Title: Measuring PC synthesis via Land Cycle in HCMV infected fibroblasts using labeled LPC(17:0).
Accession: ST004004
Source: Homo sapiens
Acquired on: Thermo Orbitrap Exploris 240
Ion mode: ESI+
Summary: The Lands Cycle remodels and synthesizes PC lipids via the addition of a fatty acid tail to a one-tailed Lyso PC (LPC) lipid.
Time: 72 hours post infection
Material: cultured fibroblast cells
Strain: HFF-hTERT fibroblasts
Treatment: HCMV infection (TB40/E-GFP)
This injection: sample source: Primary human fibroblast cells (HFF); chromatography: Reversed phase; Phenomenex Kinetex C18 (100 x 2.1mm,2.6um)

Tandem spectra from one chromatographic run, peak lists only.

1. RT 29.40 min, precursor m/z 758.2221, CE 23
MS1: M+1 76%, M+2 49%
758.221	7
503.107	59
493.829	5
429.089	72
415.036	40
359.028	43
355.070	40
341.018	14
299.061	100
295.104	11
281.051	34
239.095	29
225.125	5
225.043	9
221.085	9
167.056	7
149.045	8
107.967	5

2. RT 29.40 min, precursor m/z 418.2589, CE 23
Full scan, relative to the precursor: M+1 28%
383.267	52
381.795	56
360.048	64
350.893	62
202.066	100
196.844	51
85.043	51
70.941	67

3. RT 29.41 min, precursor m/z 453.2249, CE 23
453.225	100
209.478	30
202.066	53
197.274	25
137.742	25
116.996	24
102.578	24
99.714	26
95.303	24
80.843	24
60.873	25
60.871	25
54.648	29
53.634	27
52.757	25

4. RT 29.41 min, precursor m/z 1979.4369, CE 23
1450.278	72
1178.474	70
582.415	59
338.915	66
251.938	60
202.089	100
162.091	60

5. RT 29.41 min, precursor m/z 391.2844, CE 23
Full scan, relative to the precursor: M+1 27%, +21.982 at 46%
300.901	84
91.105	90
76.979	100
58.940	97

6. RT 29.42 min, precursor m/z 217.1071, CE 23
217.106	100
191.869	26
155.110	24
126.951	21

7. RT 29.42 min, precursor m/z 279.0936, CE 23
279.094	100
266.799	29
202.066	49
129.057	31
102.023	25
89.044	26
68.970	31

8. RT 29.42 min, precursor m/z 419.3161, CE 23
305.420	84
231.384	95
171.673	88
128.020	85
112.904	90
55.553	96
52.782	79
50.655	91
50.553	100

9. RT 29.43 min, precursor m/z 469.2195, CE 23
469.220	100
330.928	22
202.089	46

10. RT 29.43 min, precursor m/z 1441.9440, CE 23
1098.038	69
1093.651	72
394.231	68
322.937	63
202.089	100

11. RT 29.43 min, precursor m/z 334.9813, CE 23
220.389	48
205.023	100
107.977	47
69.177	50
64.208	59

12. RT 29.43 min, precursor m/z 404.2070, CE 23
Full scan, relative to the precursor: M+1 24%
269.729	100
229.773	86
158.042	92
103.003	94
55.965	98

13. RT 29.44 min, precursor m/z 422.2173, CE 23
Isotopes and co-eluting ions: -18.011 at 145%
315.663	100
169.887	75
130.871	78
84.979	88
73.095	88

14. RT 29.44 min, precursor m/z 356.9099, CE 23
303.100	87
193.832	100
138.877	95

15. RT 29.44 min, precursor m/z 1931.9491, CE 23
1595.097	91
1399.275	90
470.399	82
318.254	89
258.893	100
224.834	88
224.703	91
223.427	77
174.235	78
166.292	85
159.781	85

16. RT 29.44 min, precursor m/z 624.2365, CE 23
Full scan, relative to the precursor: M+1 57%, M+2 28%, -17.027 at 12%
533.282	85
474.753	75
339.899	73
295.104	97
221.085	100
184.098	81
124.016	80

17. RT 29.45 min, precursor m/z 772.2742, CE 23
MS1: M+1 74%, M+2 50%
530.344	65
383.215	72
248.780	74
239.096	100
116.928	65

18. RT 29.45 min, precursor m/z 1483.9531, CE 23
542.547	100
358.134	96
272.854	86
156.961	96
155.988	91

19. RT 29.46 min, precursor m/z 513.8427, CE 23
244.302	52
218.130	44
202.066	100
90.981	42
90.890	46

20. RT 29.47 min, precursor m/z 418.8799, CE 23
245.025	85
206.311	94
129.662	82
81.450	76
71.229	100
70.494	83
54.595	77

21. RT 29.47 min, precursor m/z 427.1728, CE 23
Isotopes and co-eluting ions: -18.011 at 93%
427.173	100
202.066	37
148.021	21
92.951	25
60.912	24

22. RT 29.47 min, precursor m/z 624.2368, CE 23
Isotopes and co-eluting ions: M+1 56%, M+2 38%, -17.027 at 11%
506.930	77
334.726	83
328.795	79
168.099	79
152.962	100

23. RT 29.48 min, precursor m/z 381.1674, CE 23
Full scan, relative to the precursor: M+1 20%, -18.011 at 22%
381.167	100
242.229	8
200.810	6
189.085	7
94.132	7

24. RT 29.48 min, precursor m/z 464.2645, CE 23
410.359	81
318.131	86
318.105	100
308.740	82
233.027	82
136.018	77
133.052	81

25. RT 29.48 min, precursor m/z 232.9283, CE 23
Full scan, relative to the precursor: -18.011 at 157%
170.974	97
164.807	100

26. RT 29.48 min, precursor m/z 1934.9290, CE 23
1458.772	100
817.328	81
785.626	87
244.741	97
223.287	82
156.318	87

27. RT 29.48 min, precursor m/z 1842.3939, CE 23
1355.770	99
1137.906	91
1093.068	100
744.494	94
630.905	97
373.546	89
178.707	77
165.148	97

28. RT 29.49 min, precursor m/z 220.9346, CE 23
154.842	28
154.834	22
90.977	100

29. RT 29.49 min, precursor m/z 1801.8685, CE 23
1667.899	84
859.389	100
803.491	78
399.596	88
235.351	76
188.938	85
167.089	74
160.850	82

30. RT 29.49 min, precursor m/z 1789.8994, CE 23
1658.773	100
1620.992	93
1227.809	93
809.774	85
752.436	80
413.333	84
380.945	82
253.536	83
234.823	76
233.964	83
217.566	89
194.981	75
